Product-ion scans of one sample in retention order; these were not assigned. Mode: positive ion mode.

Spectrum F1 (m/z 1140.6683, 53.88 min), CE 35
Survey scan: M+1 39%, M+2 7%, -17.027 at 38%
Mass & INTENSITY \\
1122.587 & 363 \\
1121.665 & 115 \\
1112.583 & 23 \\
1111.503 & 11 \\
1083.634 & 22 \\
1082.555 & 999 \\
1081.517 & 323 \\
1054.681 & 15 \\
1053.955 & 20 \\
1011.581 & 34 \\
1010.542 & 19 \\

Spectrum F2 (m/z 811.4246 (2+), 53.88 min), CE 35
Mass & INTENSITY \\
1359.723 & 21 \\
1223.565 & 23 \\
1222.611 & 66 \\
1221.668 & 36 \\
1166.571 & 114 \\
1165.536 & 204 \\
1164.515 & 82 \\
1067.531 & 18 \\
1066.460 & 73 \\
1065.469 & 18 \\
995.492 & 53 \\
994.370 & 31 \\
802.328 & 26 \\
794.498 & 18 \\
793.511 & 84 \\
788.584 & 282 \\
780.183 & 21 \\
737.567 & 377 \\
736.774 & 999 \\
728.861 & 21 \\
727.996 & 57 \\
722.864 & 111 \\
681.032 & 173 \\
680.216 & 525 \\
666.404 & 112 \\
658.386 & 19 \\
456.209 & 18 \\
308.235 & 21 \\

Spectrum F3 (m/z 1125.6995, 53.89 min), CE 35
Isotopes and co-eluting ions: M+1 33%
Mass & INTENSITY \\
1107.638 & 253 \\
1106.606 & 212 \\
1097.695 & 43 \\
1096.604 & 32 \\
1068.427 & 26 \\
1067.599 & 997 \\
1066.571 & 999 \\
1063.628 & 18 \\
1062.710 & 13 \\
1039.696 & 32 \\
1038.808 & 29 \\
996.751 & 59 \\
995.799 & 58 \\
995.077 & 30 \\
950.649 & 11 \\
900.575 & 11 \\
899.539 & 16 \\
865.497 & 14 \\
864.513 & 25 \\

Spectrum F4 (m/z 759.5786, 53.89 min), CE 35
Mass & INTENSITY \\
745.501 & 158 \\
743.322 & 237 \\
742.443 & 314 \\
741.427 & 459 \\
738.988 & 168 \\
736.290 & 226 \\
731.498 & 168 \\
719.636 & 214 \\
713.471 & 201 \\
702.631 & 172 \\
698.658 & 264 \\
684.837 & 219 \\
681.014 & 190 \\
647.588 & 278 \\
633.067 & 158 \\
632.395 & 222 \\
619.020 & 354 \\
611.568 & 249 \\
503.861 & 999 \\
502.887 & 279 \\
483.166 & 195 \\
481.310 & 208 \\
479.110 & 508 \\
448.072 & 210 \\
437.522 & 173 \\
432.859 & 285 \\
282.063 & 247 \\
281.103 & 303 \\

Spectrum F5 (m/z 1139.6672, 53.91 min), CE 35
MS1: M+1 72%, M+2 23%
Mass & INTENSITY \\
1122.545 & 15 \\
1121.572 & 365 \\
1111.548 & 33 \\
1082.587 & 22 \\
1081.575 & 999 \\
1053.555 & 24 \\
1010.610 & 30 \\
914.434 & 15 \\
879.428 & 11 \\

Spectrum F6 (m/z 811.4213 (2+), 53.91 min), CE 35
Mass & INTENSITY \\
1223.487 & 27 \\
1222.465 & 77 \\
1221.424 & 39 \\
1166.493 & 46 \\
1165.577 & 143 \\
1164.540 & 75 \\
1066.472 & 62 \\
1065.432 & 45 \\
995.527 & 40 \\
994.541 & 23 \\
802.070 & 42 \\
794.406 & 38 \\
793.643 & 91 \\
789.004 & 44 \\
788.317 & 176 \\
737.914 & 50 \\
736.988 & 999 \\
736.367 & 129 \\
727.995 & 61 \\
723.502 & 28 \\
722.757 & 129 \\
681.508 & 31 \\
680.907 & 100 \\
680.229 & 449 \\
666.869 & 30 \\
666.199 & 125 \\
439.219 & 23 \\
308.095 & 26 \\

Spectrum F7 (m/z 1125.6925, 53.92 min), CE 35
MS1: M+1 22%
Mass & INTENSITY \\
1107.615 & 266 \\
1106.607 & 181 \\
1097.659 & 42 \\
1096.556 & 30 \\
1068.491 & 25 \\
1067.607 & 999 \\
1066.609 & 876 \\
1063.705 & 13 \\
1062.742 & 14 \\
1039.605 & 36 \\
1038.639 & 27 \\
996.605 & 58 \\
995.666 & 70 \\
949.587 & 11 \\
900.617 & 11 \\
899.494 & 15 \\
865.470 & 19 \\
864.496 & 19 \\

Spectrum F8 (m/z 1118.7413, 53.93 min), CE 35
Mass & INTENSITY \\
1100.070 & 604 \\
1081.621 & 563 \\
1057.732 & 999 \\
865.947 & 385 \\
858.130 & 866 \\
839.160 & 559 \\
792.952 & 313 \\
792.140 & 802 \\
787.693 & 262 \\
785.608 & 761 \\
725.134 & 667 \\
704.315 & 623 \\
693.385 & 902 \\
690.017 & 869 \\
682.069 & 302 \\
615.313 & 733 \\

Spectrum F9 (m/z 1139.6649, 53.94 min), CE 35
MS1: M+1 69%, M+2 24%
Mass & INTENSITY \\
1122.564 & 12 \\
1121.582 & 385 \\
1111.639 & 31 \\
1082.631 & 18 \\
1081.561 & 999 \\
1053.551 & 29 \\
1010.479 & 47 \\
914.575 & 15 \\

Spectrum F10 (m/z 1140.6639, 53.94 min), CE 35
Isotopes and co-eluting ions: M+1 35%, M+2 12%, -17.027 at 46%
Mass & INTENSITY \\
1122.586 & 381 \\
1121.618 & 344 \\
1112.454 & 28 \\
1111.485 & 22 \\
1083.553 & 10 \\
1082.578 & 999 \\
1081.610 & 933 \\
1054.741 & 25 \\
1053.667 & 24 \\
1011.592 & 34 \\
1010.505 & 33 \\
914.537 & 15 \\

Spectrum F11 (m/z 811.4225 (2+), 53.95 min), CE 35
Mass & INTENSITY \\
1223.477 & 30 \\
1222.523 & 107 \\
1221.567 & 49 \\
1166.594 & 62 \\
1165.557 & 179 \\
1164.518 & 84 \\
1067.471 & 20 \\
1066.421 & 80 \\
1065.443 & 51 \\
995.390 & 37 \\
994.378 & 32 \\
802.007 & 44 \\
794.036 & 87 \\
793.266 & 63 \\
788.494 & 262 \\
780.407 & 23 \\
737.465 & 338 \\
736.807 & 999 \\
728.086 & 80 \\
722.997 & 179 \\
681.407 & 35 \\
680.562 & 543 \\
679.931 & 125 \\
671.567 & 26 \\
667.171 & 25 \\
666.225 & 172 \\
439.023 & 21 \\
308.300 & 28 \\

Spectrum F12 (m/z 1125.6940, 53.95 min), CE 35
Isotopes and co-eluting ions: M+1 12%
Mass & INTENSITY \\
1107.668 & 288 \\
1106.631 & 69 \\
1097.721 & 34 \\
1068.660 & 25 \\
1067.635 & 999 \\
1066.769 & 431 \\
1065.668 & 32 \\
1063.767 & 18 \\
1039.830 & 26 \\
1039.115 & 19 \\
996.696 & 64 \\
995.757 & 30 \\
994.796 & 12 \\
950.464 & 11 \\
900.609 & 10 \\
865.452 & 24 \\
864.458 & 24 \\

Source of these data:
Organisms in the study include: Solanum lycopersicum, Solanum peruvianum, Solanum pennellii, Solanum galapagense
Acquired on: LTQ-FT (Thermo Fisher Scientific)
Sample: organism: Solanum pimpinellifolium; tissue: fruit; cultivar: LA1589
Dataset: Comparison of fruit metabolites among tomato varieties 2
Repository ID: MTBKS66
